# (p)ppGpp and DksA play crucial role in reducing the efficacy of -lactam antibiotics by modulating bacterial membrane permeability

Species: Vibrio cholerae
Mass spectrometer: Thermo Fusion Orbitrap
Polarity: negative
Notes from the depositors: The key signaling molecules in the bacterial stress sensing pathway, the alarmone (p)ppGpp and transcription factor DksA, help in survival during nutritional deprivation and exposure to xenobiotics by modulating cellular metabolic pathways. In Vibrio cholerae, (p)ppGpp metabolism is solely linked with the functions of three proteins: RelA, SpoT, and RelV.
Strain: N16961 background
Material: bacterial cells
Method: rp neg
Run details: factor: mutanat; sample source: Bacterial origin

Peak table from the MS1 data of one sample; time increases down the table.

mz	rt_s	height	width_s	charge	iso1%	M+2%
745.079	169	5.1e3	18	-	-	-
106.944	169	4.2e3	58	-	-	-
297.827	169	3.2e3	11	-	-	-
156.066	169	3.0e3	23	-	-	-
218.876	169	2.9e3	9	-	-	-
258.075	171	5.3e3	11	-	-	-
437.849	171	3.8e3	21	-	-	-
141.019	171	3.7e3	83	-	-	-
269.907	171	3.5e3	55	-	-	-
385.868	171	2.9e3	28	-	-	-
287.906	171	2.6e3	12	-	-	-
127.076	171	2.6e3	12	-	-	-
323.900	173	9.4e3	60	-	-	-
91.235	173	7.5e3	18	-	-	-
223.963	173	6.7e3	133	-	-	-
355.995	173	6.7e3	12	-	-	-
200.056	173	6.7e3	12	-	-	-
209.927	173	3.8e3	18	-	-	-
169.087	173	3.3e3	37	-	-	-
711.071	173	3.0e3	18	-	-	-
104.928	173	2.9e3	19	-	-	-
321.049	175	3.4e4	18	1	10	-
325.066	175	1.3e4	14	-	-	-
198.936	175	1.2e4	76	-	-	-
203.937	175	8.6e3	99	-	-	-
220.147	175	8.4e3	87	-	-	-
347.047	175	7.9e3	14	-	-	-
342.056	175	7.1e3	14	-	-	-
173.550	175	5.1e3	12	-	-	-
182.897	175	5.0e3	326	-	-	-
315.037	175	4.3e3	12	-	-	-
111.009	175	3.4e3	55	-	-	-
303.896	175	2.8e3	12	-	-	-
279.060	177	2.0e4	14	-	-	-
289.104	177	1.4e4	14	-	-	-
239.067	177	1.3e4	14	-	-	-
218.028	177	6.1e3	7	-	-	-
146.933	177	4.2e3	104	-	-	-
161.894	177	3.2e3	37	-	-	-
134.047	178	2.8e4	37	-	-	-
